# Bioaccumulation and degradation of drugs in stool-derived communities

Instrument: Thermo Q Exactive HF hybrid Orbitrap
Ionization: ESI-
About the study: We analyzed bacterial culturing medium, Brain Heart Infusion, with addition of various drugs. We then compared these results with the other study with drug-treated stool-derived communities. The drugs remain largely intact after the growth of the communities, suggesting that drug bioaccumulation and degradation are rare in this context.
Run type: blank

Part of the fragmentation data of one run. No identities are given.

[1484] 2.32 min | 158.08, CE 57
57.90 62
67.45 56
81.53 73
158.08 100

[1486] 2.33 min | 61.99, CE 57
55.64 1
61.99 100

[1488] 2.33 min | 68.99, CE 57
63.57 5
68.99 100

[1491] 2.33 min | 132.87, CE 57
60.73 5
64.30 5
81.92 5
85.04 5
87.74 5
132.87 100

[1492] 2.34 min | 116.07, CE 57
55.78 29
59.69 41
85.54 36
116.07 100

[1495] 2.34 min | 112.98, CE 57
68.99 100

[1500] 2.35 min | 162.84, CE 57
162.80 1
162.84 100
162.87 2

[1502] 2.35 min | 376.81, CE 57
184.41 63
186.57 80
200.80 69
221.60 74
258.82 100
262.21 84
342.01 74

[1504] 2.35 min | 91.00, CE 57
55.32 100
77.50 91

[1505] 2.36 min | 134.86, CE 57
53.30 3
77.58 3
94.67 4
116.23 3
127.45 3
134.86 100

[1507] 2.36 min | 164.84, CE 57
56.62 3
66.30 3
92.16 3
95.15 3
103.25 3
124.14 3
136.53 3
164.84 100

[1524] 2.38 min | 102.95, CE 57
56.66 72
83.24 79
84.02 100
95.63 82

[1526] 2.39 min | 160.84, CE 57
93.60 2
135.90 1
160.84 100
160.87 2

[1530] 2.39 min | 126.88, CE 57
66.49 21
86.98 22
104.29 21
115.39 25
124.76 23
126.88 100

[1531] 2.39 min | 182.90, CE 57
53.67 9
60.26 9
62.01 9
63.84 9
66.90 9
76.00 8
94.92 100
138.91 40

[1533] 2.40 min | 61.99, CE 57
61.99 100

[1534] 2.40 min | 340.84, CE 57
56.77 5
76.97 11
80.44 6
87.49 6
117.39 6
150.91 51
163.15 7
166.91 25
168.93 15
184.92 15
224.86 100
268.85 32
296.85 10
312.84 44
334.39 7

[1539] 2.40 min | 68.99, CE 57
53.53 4
61.29 4
64.70 4
66.16 4
68.99 100

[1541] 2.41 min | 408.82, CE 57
58.01 73
64.49 72
64.72 80
71.12 84
80.76 72
82.33 80
93.33 92
97.40 80
118.21 100
124.34 76
131.65 81
203.02 76

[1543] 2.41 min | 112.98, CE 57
68.99 100
112.98 4

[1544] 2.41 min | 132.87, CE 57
63.48 5
75.39 5
80.45 5
86.30 5
92.33 6
96.74 5
119.53 5
132.87 100

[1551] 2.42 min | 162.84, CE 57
61.84 3
71.24 2
76.04 2
84.01 3
100.21 3
162.84 100

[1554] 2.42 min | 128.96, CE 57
59.23 41
63.28 42
103.16 47
122.22 47
128.88 100

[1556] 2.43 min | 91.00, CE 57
53.34 75
90.93 100

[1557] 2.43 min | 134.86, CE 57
58.17 3
101.98 4
134.86 100

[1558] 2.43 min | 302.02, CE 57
69.99 12
87.92 17
94.65 13
103.92 14
133.61 13
212.03 100
230.04 22
256.02 43
274.03 98

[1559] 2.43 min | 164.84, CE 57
91.12 9
96.97 13
103.41 9
134.80 8
155.59 12
155.75 10
164.84 100

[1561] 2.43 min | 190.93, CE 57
58.96 5
87.92 20
102.95 100
103.92 5
123.95 7
146.94 34

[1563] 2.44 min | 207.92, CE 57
50.76 93
65.30 89
143.14 100

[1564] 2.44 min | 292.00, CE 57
55.94 17
57.25 17
57.28 15
66.08 15
81.93 18
90.87 19
107.95 17
122.89 24
131.75 20
138.62 16
161.91 15
183.96 18
192.95 17
227.95 33
240.02 23
245.99 100
263.89 36
264.00 73

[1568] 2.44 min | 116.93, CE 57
73.03 7
99.92 75
109.17 3
116.93 100
116.95 3

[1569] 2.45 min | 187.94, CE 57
51.67 4
52.75 4
61.99 18
64.25 3
97.09 4
99.92 100
103.11 4
115.92 50
116.93 22
124.48 4
141.87 37
158.48 4
159.88 33
167.02 4
175.94 12
187.86 8

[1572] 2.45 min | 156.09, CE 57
50.01 100
90.98 48
101.73 42
152.45 48
156.07 97

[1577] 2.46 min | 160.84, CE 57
57.65 5
76.59 6
81.38 6
83.79 5
93.94 5
112.68 5
127.13 5
160.84 100

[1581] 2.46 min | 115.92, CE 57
54.07 4
77.18 5
99.92 58
106.34 4
106.41 4
107.21 4
107.37 5
115.92 100

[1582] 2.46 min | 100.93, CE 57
73.48 32
75.82 30
79.31 30
100.93 100
100.97 78

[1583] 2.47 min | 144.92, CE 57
54.77 15
55.49 15
90.46 16
99.92 19
115.92 100
131.75 15

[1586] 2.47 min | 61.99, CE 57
61.99 100
62.05 1

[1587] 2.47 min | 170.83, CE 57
93.61 14
123.66 12
126.88 50
141.56 12
160.77 12
170.83 100

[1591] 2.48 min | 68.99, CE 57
68.99 100

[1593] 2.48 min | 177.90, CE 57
76.97 2
83.16 2
99.92 23
177.90 100
177.94 2

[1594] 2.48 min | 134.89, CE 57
63.47 3
88.37 4
99.92 21
134.86 18
134.89 100

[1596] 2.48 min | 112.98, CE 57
68.99 100
112.98 4

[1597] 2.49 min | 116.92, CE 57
99.92 71
116.91 2
116.93 100

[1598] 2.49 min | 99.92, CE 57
54.16 6
87.39 8
99.92 100

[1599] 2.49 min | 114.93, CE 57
76.40 7
92.94 6
97.93 67
113.17 6
114.93 100

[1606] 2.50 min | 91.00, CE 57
59.79 53
73.29 46
82.36 42
90.93 100

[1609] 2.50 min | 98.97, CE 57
67.04 7
74.91 7
78.96 100
94.85 8
94.91 8
96.98 30
98.91 10
98.97 79

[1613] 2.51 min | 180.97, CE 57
52.12 12
53.68 10
54.09 10
68.99 33
84.17 10
86.99 14
90.09 13
92.12 13
92.92 100
112.98 46
123.27 12
130.46 11
136.91 54

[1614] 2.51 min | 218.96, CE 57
59.77 20
60.26 19
60.84 17
63.40 18
65.91 19
100.31 20
102.17 26
108.35 17
114.51 19
125.54 22
131.12 20
137.14 19
154.95 100
172.96 76
212.48 19

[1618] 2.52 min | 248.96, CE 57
55.03 11
55.19 13
56.63 9
73.83 12
112.98 100
126.34 11
134.03 10
154.97 12
159.03 12
